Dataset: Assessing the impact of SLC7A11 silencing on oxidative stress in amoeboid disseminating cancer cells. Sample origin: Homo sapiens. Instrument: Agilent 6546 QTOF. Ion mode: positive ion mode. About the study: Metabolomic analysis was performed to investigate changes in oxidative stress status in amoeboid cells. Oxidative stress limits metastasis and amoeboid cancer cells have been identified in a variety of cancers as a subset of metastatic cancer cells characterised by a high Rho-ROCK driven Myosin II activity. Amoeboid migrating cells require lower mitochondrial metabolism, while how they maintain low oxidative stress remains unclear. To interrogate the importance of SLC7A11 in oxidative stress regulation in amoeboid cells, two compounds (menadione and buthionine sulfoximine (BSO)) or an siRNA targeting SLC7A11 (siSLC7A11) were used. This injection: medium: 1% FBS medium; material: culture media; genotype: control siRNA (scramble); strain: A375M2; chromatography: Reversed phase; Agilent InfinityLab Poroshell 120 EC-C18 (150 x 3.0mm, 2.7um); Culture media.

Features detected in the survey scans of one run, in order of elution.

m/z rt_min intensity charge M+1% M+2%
106.064 9.26 1.3e4 - - -
143.080 9.26 1.0e4 - - -
374.914 9.26 1.0e4 - - -
505.059 9.26 9.8e3 - - -
391.078 9.26 9.8e3 - - -
375.100 9.26 6.9e3 - - -
133.051 9.26 6.8e3 - - -
549.032 9.26 6.3e3 - - -
208.095 9.26 6.2e3 - - -
849.127 9.26 6.1e3 1 51 -
564.999 9.26 5.4e3 - - -
147.043 9.27 3.5e4 1 11 -
105.044 9.27 2.1e4 - - -
279.132 9.27 1.9e4 1 22 -
696.997 9.27 1.8e4 - - -
345.074 9.27 1.7e4 1 25 -
543.015 9.27 1.7e4 1 23 -
118.064 9.27 1.4e4 - - -
558.982 9.27 1.3e4 1 23 -
635.223 9.27 1.2e4 1 36 -
827.154 9.27 1.2e4 1 43 -
108.055 9.27 1.1e4 - - -
651.191 9.27 1.1e4 1 46 -
162.090 9.27 9.5e3 - - -
718.977 9.27 8.4e3 - - -
734.943 9.27 8.0e3 - - -
118.040 9.27 6.2e3 - - -
117.056 9.27 6.0e3 - - -
263.139 9.27 5.7e3 - - -
234.077 9.27 5.4e3 - - -
289.173 9.29 2.5e4 - - -
243.168 9.29 1.9e4 - - -
121.064 9.29 1.4e4 - - -
471.351 9.29 9.0e3 - - -
422.138 9.29 8.7e3 - - -
346.137 9.29 8.1e3 - - -
137.058 9.29 7.0e3 - - -
100.010 9.34 1.4e4 - - -
533.935 9.34 5.6e3 - - -
468.124 9.34 5.6e3 - - -
122.044 9.36 2.8e4 - - -
395.920 9.36 2.4e4 1 12 -
353.067 9.36 2.4e4 - - -
237.089 9.36 2.2e4 - - -
309.103 9.36 1.6e4 1 19 -
401.937 9.36 1.4e4 - - -
341.996 9.36 1.3e4 1 18 -
347.050 9.36 1.2e4 - - -
331.072 9.36 1.2e4 - - -
128.001 9.36 1.2e4 - - -
120.988 9.36 1.1e4 - - -
182.019 9.36 1.0e4 - - -
127.065 9.36 9.7e3 - - -
538.977 9.36 9.6e3 - - -
566.975 9.36 9.2e3 - - -
281.079 9.36 8.5e3 - - -
385.970 9.36 7.8e3 - - -
363.978 9.36 7.7e3 - - -
555.914 9.36 7.3e3 - - -
544.992 9.36 7.3e3 - - -
112.006 9.36 7.1e3 - - -
212.039 9.36 7.1e3 - - -
112.977 9.36 6.9e3 - - -
577.897 9.36 6.8e3 - - -
518.105 9.36 6.2e3 - - -
343.986 9.36 6.1e3 - - -
512.089 9.36 5.9e3 - - -
204.001 9.36 5.5e3 - - -
571.882 9.36 5.2e3 - - -
128.059 9.37 9.5e3 - - -
372.174 9.37 6.7e3 - - -
155.152 9.37 5.2e3 - - -
114.090 9.41 2.8e4 1 9 -
316.209 9.41 2.5e4 1 19 -
188.091 9.41 5.9e3 - - -
406.169 9.44 9.9e3 - - -
591.050 9.44 9.5e3 1 25 -
425.211 9.44 5.5e3 - - -
172.085 9.44 5.3e3 - - -
415.093 9.44 5.2e3 - - -
243.086 9.46 2.8e4 - - -
146.059 9.46 1.6e4 - - -
106.064 9.46 1.4e4 - - -
322.134 9.46 9.8e3 - - -
117.056 9.46 8.3e3 - - -
204.038 9.46 6.2e3 - - -
107.071 9.46 5.8e3 - - -
865.100 9.46 5.6e3 - - -
564.999 9.46 5.3e3 - - -
120.043 9.47 3.6e4 - - -
147.043 9.47 2.4e4 1 15 -
345.082 9.47 1.8e4 - - -
407.185 9.47 1.4e4 - - -
279.132 9.47 1.4e4 - - -
543.015 9.47 1.3e4 1 31 -
118.064 9.47 1.2e4 - - -
300.153 9.47 6.5e3 - - -
734.943 9.47 6.3e3 - - -
341.112 9.47 6.2e3 - - -
137.058 9.47 5.2e3 - - -
